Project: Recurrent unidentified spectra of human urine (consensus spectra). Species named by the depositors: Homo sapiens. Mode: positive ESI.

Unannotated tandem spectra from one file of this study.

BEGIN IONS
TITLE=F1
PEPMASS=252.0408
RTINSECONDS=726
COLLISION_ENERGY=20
137.9643 18
155.9748 51
163.9880 203
179.9830 70
181.9987 313
195.9093 14
200.9189 58
205.9987 134
208.0143 658
210.1360 10
210.9032 51
223.9041 73
226.0248 11
228.9130 210
228.9245 149
229.0157 38
229.0381 45
229.0749 40
241.9147 43
246.9238 19
250.0249 109
252.0407 999
END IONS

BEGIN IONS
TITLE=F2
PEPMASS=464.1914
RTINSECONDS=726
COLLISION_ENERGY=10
213.0906 370
214.0941 28
288.1594 27
389.1228 999
390.1263 120
464.1912 389
END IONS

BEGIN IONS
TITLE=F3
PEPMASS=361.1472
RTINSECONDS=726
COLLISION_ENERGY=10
167.1066 22
175.1116 12
183.0803 11
185.0868 7
185.1173 14
249.0738 13
325.1279 5
333.0276 13
343.1176 14
343.1381 11
361.1471 999
END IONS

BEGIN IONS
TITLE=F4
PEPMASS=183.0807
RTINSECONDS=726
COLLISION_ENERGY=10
113.9640 29
131.9746 13
141.9589 61
159.9694 74
183.0807 999
END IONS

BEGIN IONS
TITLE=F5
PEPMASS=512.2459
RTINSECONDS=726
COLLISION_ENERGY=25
114.0665 999
END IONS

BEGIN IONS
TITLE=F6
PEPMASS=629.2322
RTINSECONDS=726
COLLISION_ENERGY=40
145.0175 13
163.0279 52
189.0436 154
207.0542 147
215.0591 21
231.0543 12
233.0699 901
251.0804 192
259.0855 205
277.0961 674
295.1060 11
303.1118 215
321.1223 223
347.1381 71
365.1485 229
391.1642 20
409.1747 454
453.2035 999
611.2225 13
629.2329 13
END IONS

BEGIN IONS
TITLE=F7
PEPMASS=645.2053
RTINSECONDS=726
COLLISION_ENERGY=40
179.0003 43
205.0160 150
248.0345 44
249.0422 365
275.0576 75
292.0605 34
293.0685 166
319.0844 50
337.0943 197
363.1111 11
381.1208 442
425.1471 570
469.1733 999
END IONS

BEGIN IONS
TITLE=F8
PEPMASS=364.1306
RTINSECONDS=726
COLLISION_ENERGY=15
346.1194 12
364.1305 999
END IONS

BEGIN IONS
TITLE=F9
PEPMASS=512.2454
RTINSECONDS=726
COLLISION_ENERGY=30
114.0665 999
177.0548 11
END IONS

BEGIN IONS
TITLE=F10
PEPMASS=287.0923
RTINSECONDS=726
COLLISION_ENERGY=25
83.0855 22
95.0855 13
99.0440 18
125.0595 15
135.0440 28
137.0597 19
153.0545 32
158.0272 20
159.0806 24
165.0545 22
165.0885 25
171.0651 25
175.1115 16
199.0641 24
223.0941 999
241.1587 17
244.0079 14
244.8861 13
251.1800 21
269.1539 16
269.1900 50
270.0738 21
END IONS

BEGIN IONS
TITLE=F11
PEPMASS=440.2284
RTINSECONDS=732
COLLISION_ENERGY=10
264.1957 10
440.2280 999
END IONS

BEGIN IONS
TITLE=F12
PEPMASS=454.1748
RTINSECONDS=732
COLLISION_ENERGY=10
53.0813 18
57.9366 32
62.9334 34
75.0363 21
95.9003 19
162.8173 27
164.9569 37
171.8646 18
175.0638 33
179.1582 41
267.8960 17
278.1009 37
278.1422 331
296.8727 20
326.8245 32
364.6783 36
443.9663 29
447.7872 35
454.1747 999
END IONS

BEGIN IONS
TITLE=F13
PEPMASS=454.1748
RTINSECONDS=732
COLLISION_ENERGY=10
78.1131 11
78.9855 22
87.0428 14
89.0529 21
95.1073 21
149.9406 22
261.1153 56
267.9343 22
276.7795 22
278.1419 372
293.8888 21
340.7214 24
394.0885 30
449.1210 22
454.1745 999
END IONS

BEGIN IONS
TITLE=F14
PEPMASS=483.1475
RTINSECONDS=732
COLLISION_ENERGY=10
96.9837 6
112.0603 9
164.0305 6
190.8063 12
307.1147 25
381.8401 6
414.6772 9
478.7404 10
483.1471 999
END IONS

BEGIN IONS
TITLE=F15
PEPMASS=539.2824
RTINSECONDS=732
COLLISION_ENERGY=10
95.0429 37
114.1512 30
131.1348 57
178.2262 160
224.7871 55
243.7847 49
263.1500 74
337.0593 60
352.8643 50
376.2346 108
388.3644 67
409.1773 46
492.9708 57
495.2915 999
539.2826 790
END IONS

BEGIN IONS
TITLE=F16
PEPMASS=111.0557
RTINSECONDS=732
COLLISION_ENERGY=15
55.0545 15
56.9651 54
59.0025 27
60.0447 14
61.0399 48
68.0078 220
74.9756 15
77.0131 303
78.9993 40
79.0182 41
82.0529 24
83.0495 23
83.0607 79
84.0210 20
86.0184 64
87.0044 22
88.0046 999
91.0062 15
95.0124 35
97.0099 307
100.0115 158
111.0557 556
END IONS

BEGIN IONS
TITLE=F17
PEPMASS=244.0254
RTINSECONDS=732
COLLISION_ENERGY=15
164.0692 999
170.0433 27
244.0254 348
END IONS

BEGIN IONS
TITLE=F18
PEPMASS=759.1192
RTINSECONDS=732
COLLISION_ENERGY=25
68.9657 22
107.1425 26
198.0522 41
206.0110 95
215.9109 27
232.9988 122
251.0085 68
292.0121 44
304.0127 31
306.7060 26
363.0380 39
363.0642 999
398.4240 24
407.0544 822
408.0229 57
411.7974 25
528.9139 27
580.2943 22
601.6125 26
656.3942 24
692.5179 25
753.5952 27
END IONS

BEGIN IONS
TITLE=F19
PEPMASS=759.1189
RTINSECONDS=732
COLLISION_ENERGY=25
70.0652 38
92.0959 33
206.0116 250
224.7531 33
232.9985 208
251.0089 127
261.0040 41
278.9558 32
317.0592 35
319.0743 67
363.0645 741
407.0545 999
408.0231 90
408.0528 39
425.0645 37
597.9561 33
606.6823 34
618.5654 37
626.9189 32
654.4078 32
667.1190 35
698.0345 34
END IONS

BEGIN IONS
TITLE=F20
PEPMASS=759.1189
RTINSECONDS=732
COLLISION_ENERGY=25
83.8745 20
107.0493 47
130.0655 53
206.0116 128
232.9987 113
250.0019 30
251.0094 117
261.0052 28
274.0015 24
292.0125 35
319.0747 28
346.0231 20
348.0027 42
363.0647 999
390.0127 38
407.0547 720
408.0238 65
412.8248 20
425.0643 27
453.3738 20
459.3188 20
478.8761 20
END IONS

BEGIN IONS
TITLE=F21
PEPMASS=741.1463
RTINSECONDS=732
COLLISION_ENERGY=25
78.0204 50
91.0182 48
163.0029 45
250.0393 80
274.0386 102
286.0401 96
288.0186 55
292.0496 142
302.0341 333
310.0376 50
328.0504 57
330.0294 614
348.0391 57
372.7353 48
384.1166 49
389.0815 999
390.0496 161
407.0920 316
461.9032 62
495.0625 44
671.5197 56
712.4954 50
END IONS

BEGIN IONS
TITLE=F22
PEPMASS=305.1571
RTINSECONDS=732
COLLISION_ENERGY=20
305.1573 999
END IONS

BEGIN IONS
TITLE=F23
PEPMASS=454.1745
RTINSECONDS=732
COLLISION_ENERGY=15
90.9215 56
150.1891 38
167.7962 62
189.2010 56
196.2181 37
229.0594 60
261.1157 384
265.1039 58
278.1421 999
374.6737 59
394.0890 104
436.4383 61
454.1764 756
END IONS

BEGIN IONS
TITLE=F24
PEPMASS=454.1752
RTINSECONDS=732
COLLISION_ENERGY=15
62.9805 30
65.0459 22
66.0196 31
90.9297 22
126.0462 35
142.0607 34
154.0731 31
167.1933 33
178.2244 106
184.7957 18
237.8666 29
261.1158 358
278.1421 999
305.3499 37
343.1085 23
343.7741 33
386.0662 34
394.0899 53
394.7299 31
429.1048 39
437.1479 56
454.1745 666
END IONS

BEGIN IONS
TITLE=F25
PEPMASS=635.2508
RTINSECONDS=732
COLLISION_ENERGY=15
72.9019 22
92.9828 20
178.2254 90
229.1660 22
286.2378 21
395.4815 20
417.9888 21
438.4552 23
459.2183 23
549.8223 23
549.8676 20
589.0771 22
635.2505 999
END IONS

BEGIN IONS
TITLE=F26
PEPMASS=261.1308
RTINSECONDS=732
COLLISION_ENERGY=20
261.1310 999
END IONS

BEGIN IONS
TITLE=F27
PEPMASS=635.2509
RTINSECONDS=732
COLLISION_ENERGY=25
51.8937 18
83.0947 16
114.0659 20
194.8791 22
213.0242 38
312.2478 21
331.1585 23
385.2998 19
429.1600 18
431.1767 19
437.7540 21
439.2129 57
477.1823 38
488.1371 21
539.1662 21
540.4033 19
540.4498 18
541.9078 23
544.7855 20
552.5883 21
629.8863 18
635.2509 999
END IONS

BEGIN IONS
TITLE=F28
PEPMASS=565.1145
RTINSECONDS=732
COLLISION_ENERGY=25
176.0706 37
214.0179 68
232.0285 148
250.0391 459
254.2812 31
260.0236 59
268.0489 106
274.0386 183
286.0392 91
292.0499 266
302.0342 493
302.0651 36
320.0450 41
330.0291 492
348.0398 95
372.0405 36
389.0813 999
389.1109 32
390.0502 379
397.8073 31
407.0919 377
456.2910 31
END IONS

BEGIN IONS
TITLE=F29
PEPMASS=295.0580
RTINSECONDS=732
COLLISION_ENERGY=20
142.9879 138
156.9910 389
157.9988 351
160.9987 135
175.0017 163
176.0092 59
185.0103 38
187.0266 54
207.0167 137
208.0270 97
209.8670 97
211.0042 59
229.0150 37
239.0327 42
251.0430 147
252.0535 114
253.8569 53
254.0330 72
267.0644 999
271.8673 256
289.8781 137
295.0590 384
END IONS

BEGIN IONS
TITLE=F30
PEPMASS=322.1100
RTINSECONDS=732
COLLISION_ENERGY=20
161.0648 12
183.0779 28
205.0911 51
234.0937 999
END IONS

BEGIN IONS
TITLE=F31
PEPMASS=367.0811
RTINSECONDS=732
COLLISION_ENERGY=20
57.0700 21
70.9415 38
90.9768 69
142.1897 22
157.1516 22
158.0816 40
191.0680 454
191.1062 47
199.0215 39
220.9347 56
224.0595 63
236.0594 52
248.0598 68
266.0685 48
277.0861 999
278.0702 98
295.0966 391
321.1222 773
339.0874 106
END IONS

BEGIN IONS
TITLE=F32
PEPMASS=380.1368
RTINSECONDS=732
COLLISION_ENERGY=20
86.0966 28
141.0184 41
151.0760 36
169.0864 45
169.1228 37
175.1119 201
176.1152 274
178.2261 33
187.0967 60
204.1021 215
222.1127 999
267.0640 82
277.0861 63
295.0593 188
295.0968 63
296.0564 82
317.7082 23
325.0559 38
339.0492 43
356.8252 24
357.0641 25
380.1344 798
END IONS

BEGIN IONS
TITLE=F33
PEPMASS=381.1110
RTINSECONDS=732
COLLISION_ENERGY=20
97.9691 43
202.8854 25
205.0861 636
253.0513 47
277.0864 999
295.0971 445
296.0573 571
313.2659 44
314.0679 51
337.1753 32
339.0877 149
357.8264 49
END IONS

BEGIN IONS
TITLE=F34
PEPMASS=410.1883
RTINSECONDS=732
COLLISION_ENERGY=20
69.0169 23
132.1020 37
136.0756 37
154.8454 28
177.0278 24
178.2258 60
229.0919 28
233.0919 32
234.1128 32
234.1454 64
235.9089 27
251.1032 820
279.0981 208
306.2231 28
316.6727 27
323.7904 25
341.8018 62
410.1872 999
END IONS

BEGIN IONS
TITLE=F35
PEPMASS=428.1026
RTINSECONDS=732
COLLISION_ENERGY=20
183.0332 150
201.0439 999
209.0493 136
219.0544 103
224.0599 135
227.0596 602
245.0700 107
249.0650 50
250.0757 61
252.1295 133
253.0390 153
268.0493 113
271.0494 821
276.0548 59
278.0713 74
289.0602 585
294.0655 318
302.0337 68
340.0864 212
366.1012 68
410.1220 55
428.1022 445
END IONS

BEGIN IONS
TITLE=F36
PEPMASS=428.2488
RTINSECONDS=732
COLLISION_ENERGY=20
85.1015 27
98.9843 30
129.0546 37
186.0875 999
208.9541 27
252.1284 34
287.0585 30
327.6930 29
359.0305 61
366.2727 28
381.2906 26
387.8282 23
428.2495 40
END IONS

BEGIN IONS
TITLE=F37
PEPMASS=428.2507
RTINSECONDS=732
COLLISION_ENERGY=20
58.9981 31
72.9065 17
93.0531 18
93.8602 18
95.0354 17
108.9090 29
168.0478 18
178.2302 42
186.0875 999
196.1383 25
230.8641 37
252.1281 35
256.7589 32
279.2056 30
322.0294 31
334.7438 17
345.8600 31
347.2411 33
359.0294 37
END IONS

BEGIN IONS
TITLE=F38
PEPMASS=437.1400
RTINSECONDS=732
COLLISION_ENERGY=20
50.9502 16
59.9105 20
178.2270 46
195.0651 37
196.0683 46
261.0738 103
261.1106 209
316.1543 57
331.6526 27
339.1195 27
357.1303 45
381.2494 27
413.9427 37
419.0440 37
419.1310 87
437.1422 999
END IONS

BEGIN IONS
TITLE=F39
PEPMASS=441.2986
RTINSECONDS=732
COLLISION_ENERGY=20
51.0719 10
66.9000 19
71.9081 19
146.0775 14
148.9813 19
176.8745 17
178.2260 32
184.1101 18
191.0174 22
195.2410 19
199.9093 11
203.9510 20
265.1053 87
265.1407 32
273.0399 21
283.0843 22
315.1563 24
328.9153 20
375.0708 18
398.9666 21
417.9371 22
441.2975 999
END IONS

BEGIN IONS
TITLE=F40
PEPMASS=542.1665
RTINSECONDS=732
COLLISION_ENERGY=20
56.0452 26
95.0633 43
157.0985 25
178.2275 77
182.1173 118
210.0623 47
227.8127 44
242.7545 40
270.7565 46
278.8718 44
313.9995 50
344.0106 44
366.1373 999
378.1884 52
420.0316 48
542.1689 550
END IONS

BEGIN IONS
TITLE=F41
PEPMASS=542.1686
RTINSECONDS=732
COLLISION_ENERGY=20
98.8571 18
138.1645 26
182.1177 142
212.8856 22
244.7766 25
264.1626 24
311.9842 24
331.8878 27
334.9447 22
366.1368 999
371.0118 24
480.9118 23
542.1689 513
END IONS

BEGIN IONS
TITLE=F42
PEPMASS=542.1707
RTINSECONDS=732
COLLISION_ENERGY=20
54.9880 26
68.9141 28
140.0919 29
166.1078 24
182.1181 129
249.2051 27
300.8102 22
305.9920 28
328.8750 26
366.1375 999
366.1650 38
395.8988 26
401.8861 25
410.6647 29
422.7579 36
429.3944 28
495.8802 26
542.1694 543
END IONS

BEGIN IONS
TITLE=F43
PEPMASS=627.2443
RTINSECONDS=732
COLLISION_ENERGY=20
75.0757 42
99.1217 40
100.0641 25
109.9221 44
110.8856 24
143.8687 42
146.0084 44
366.2072 23
388.4047 48
422.8210 41
451.2150 999
461.0406 43
569.7321 43
601.5973 26
615.7827 39
627.2471 324
END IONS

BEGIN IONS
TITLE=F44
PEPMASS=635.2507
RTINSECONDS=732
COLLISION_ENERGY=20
55.0151 17
102.9631 11
109.0583 18
120.1015 10
121.1316 20
137.0130 10
139.1579 20
254.9075 20
271.1340 17
282.0527 18
329.3333 20
350.3238 20
375.2706 18
381.7344 18
418.8191 20
439.2119 47
456.5043 20
477.1811 28
519.1254 20
573.0964 19
635.2507 999
END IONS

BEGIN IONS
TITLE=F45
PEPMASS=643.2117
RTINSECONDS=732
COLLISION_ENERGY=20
117.0196 18
132.0979 16
144.9031 10
172.0929 15
173.0918 25
178.2289 36
309.2279 16
318.1763 16
320.9447 14
341.3969 16
389.0014 17
467.1804 999
478.2996 15
478.7210 15
480.7690 17
643.2160 52
END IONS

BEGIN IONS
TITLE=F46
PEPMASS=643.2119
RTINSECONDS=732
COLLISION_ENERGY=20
178.2143 19
192.8660 12
255.2159 12
269.8597 11
284.1349 12
373.2408 11
415.5057 12
467.1805 999
492.2605 13
549.1490 15
600.5618 13
643.2162 58
END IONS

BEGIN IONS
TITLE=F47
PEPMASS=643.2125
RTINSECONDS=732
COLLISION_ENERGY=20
123.0877 17
127.1233 17
323.3794 10
366.0742 11
375.0987 17
425.0232 15
425.7684 17
449.0353 11
467.1800 999
558.7515 16
643.2134 56
END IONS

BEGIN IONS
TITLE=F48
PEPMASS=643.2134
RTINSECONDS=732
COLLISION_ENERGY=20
76.0171 12
86.0964 31
108.9986 20
114.0160 13
127.0555 13
148.0347 23
173.0922 32
174.9904 21
269.7509 19
293.1300 23
325.2964 22
446.6953 18
467.1802 999
529.3687 21
565.6532 22
641.5788 25
643.2147 54
END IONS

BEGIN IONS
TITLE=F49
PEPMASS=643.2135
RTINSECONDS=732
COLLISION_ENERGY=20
173.0921 32
181.8207 17
195.0088 15
261.3011 19
288.8490 18
306.0570 17
333.3393 19
354.7267 17
438.4011 18
467.1804 999
513.1205 18
555.4370 18
564.1846 17
607.7422 17
643.2135 60
END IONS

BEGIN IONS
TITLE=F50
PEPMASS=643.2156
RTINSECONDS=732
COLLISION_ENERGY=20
54.0302 13
61.0139 24
62.9081 12
64.9240 13
90.9176 12
141.1045 17
178.2254 37
208.8897 27
210.0847 12
251.3099 22
280.2029 19
387.1627 20
412.9092 22
466.9937 25
467.1810 999
616.2481 23
643.2169 83
END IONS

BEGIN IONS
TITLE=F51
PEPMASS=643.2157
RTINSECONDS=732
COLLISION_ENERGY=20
56.9367 24
71.0790 14
297.3544 15
355.4260 16
374.9219 24
464.0293 23
467.1809 999
518.3024 22
571.4442 24
596.8293 21
596.9068 24
624.2781 27
627.3525 23
643.2151 66
END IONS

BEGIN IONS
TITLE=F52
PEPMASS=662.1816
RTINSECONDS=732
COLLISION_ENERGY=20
55.8907 16
61.9151 16
109.0188 32
146.8654 28
150.0421 30
166.1614 34
245.9926 29
283.0559 28
339.8115 29
398.3072 29
447.0565 26
485.1533 67
486.1512 999
493.4095 31
547.1630 40
558.5812 28
606.6993 31
623.8608 28
630.6226 28
END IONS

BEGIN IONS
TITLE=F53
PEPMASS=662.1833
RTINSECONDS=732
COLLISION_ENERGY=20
79.0819 28
178.2249 87
179.9619 24
184.0204 25
204.0685 17
252.0689 29
286.1400 24
315.9712 34
339.0172 32
367.7651 28
470.3676 26
485.1529 37
486.0152 33
486.1515 999
647.1497 29
END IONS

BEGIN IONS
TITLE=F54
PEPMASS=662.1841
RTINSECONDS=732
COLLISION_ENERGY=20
50.0399 32
70.0654 28
136.1422 25
198.1223 32
319.3642 29
329.7404 31
346.0911 37
360.0690 28
365.7072 31
379.2321 17
438.2481 29
447.0468 17
485.1541 60
486.1516 999
538.8189 31
548.7762 30
563.8298 28
647.0476 32
649.7455 25
END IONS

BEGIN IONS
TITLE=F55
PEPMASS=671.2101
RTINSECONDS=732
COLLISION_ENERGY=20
51.0140 15
91.9359 9
154.8385 18
175.9865 19
178.2292 32
193.8090 11
318.2577 17
452.5418 14
455.7227 17
495.1731 16
664.7239 18
671.2110 999
END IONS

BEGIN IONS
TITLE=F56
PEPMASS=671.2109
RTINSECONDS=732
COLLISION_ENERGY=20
56.8907 21
89.9663 11
105.9169 17
242.0605 21
305.1262 13
306.2050 19
327.0931 25
332.6817 10
336.9009 18
454.3611 19
523.7221 19
557.3918 18
565.9811 21
671.2112 999
END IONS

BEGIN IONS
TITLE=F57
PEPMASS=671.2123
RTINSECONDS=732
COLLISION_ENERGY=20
64.9419 13
102.0071 18
141.9808 19
147.9815 15
178.2287 56
274.1295 10
311.8213 15
406.7262 19
425.5102 12
444.9897 9
453.3806 16
461.3656 17
467.1798 37
557.5186 13
571.1961 17
613.0308 18
638.6121 17
671.2119 999
END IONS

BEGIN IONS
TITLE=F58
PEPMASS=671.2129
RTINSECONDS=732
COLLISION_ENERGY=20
86.0730 19
114.8880 19
132.9616 20
152.8631 20
185.1591 21
191.0007 19
201.0838 20
250.7920 18
254.8366 19
287.1025 20
321.6520 21
348.0090 20
418.4686 19
432.1987 18
467.1808 37
478.5809 19
495.1784 23
497.9806 19
542.4009 21
633.1812 19
655.9886 20
671.2123 999
END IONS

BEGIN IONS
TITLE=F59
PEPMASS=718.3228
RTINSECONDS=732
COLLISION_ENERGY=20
59.0365 13
90.9451 14
93.1309 14
114.0664 999
119.9167 11
229.2144 15
251.3050 14
275.7354 15
287.7348 15
295.0273 13
300.3557 14
327.0645 13
356.7224 15
386.1017 14
505.0794 13
614.0962 15
634.0343 14
690.4252 14
END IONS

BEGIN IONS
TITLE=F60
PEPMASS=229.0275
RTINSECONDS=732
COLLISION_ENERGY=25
56.9649 18
95.0856 10
130.0654 585
151.0393 15
158.9883 106
168.9725 10
172.9908 11
182.9996 12
186.9832 16
188.0011 15
191.0017 20
201.0100 75
206.0114 999
206.0490 13
216.0074 14
220.0273 23
224.0218 25
229.0275 123
END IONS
